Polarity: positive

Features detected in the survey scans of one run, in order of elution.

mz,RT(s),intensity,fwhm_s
422.230,636,1.4e4,2
383.789,636,1.3e4,2
748.532,636,1.3e4,2
331.844,636,1.3e4,2
723.048,636,1.2e4,1
717.590,636,1.2e4,1
872.524,636,1.2e4,2
384.285,636,1.1e4,2
404.788,636,1.1e4,2
740.528,636,1.1e4,2
423.767,636,1.0e4,2
702.549,636,1.0e4,2
385.752,636,1.0e4,2
738.531,636,9.8e3,2
700.527,636,9.5e3,2
497.201,636,9.3e3,2
583.508,636,8.4e3,3
416.782,636,8.3e3,2
779.049,636,8.3e3,2
609.526,636,7.4e3,2
601.517,636,7.4e3,3
736.591,636,7.2e3,2
476.308,636,7.2e3,2
716.515,636,6.8e3,2
360.848,636,6.7e3,2
733.024,636,6.7e3,2
775.039,636,6.3e3,1
747.036,636,6.0e3,1
489.753,636,5.8e3,2
199.950,636,5.5e3,2
719.433,636,5.5e3,2
766.574,637,4.6e4,3
381.741,637,3.6e4,2
343.287,637,3.2e4,2
410.762,637,2.2e4,3
100.957,637,2.1e4,4
392.815,637,1.8e4,8
143.980,637,1.7e4,3
627.533,637,1.5e4,3
577.518,637,1.4e4,3
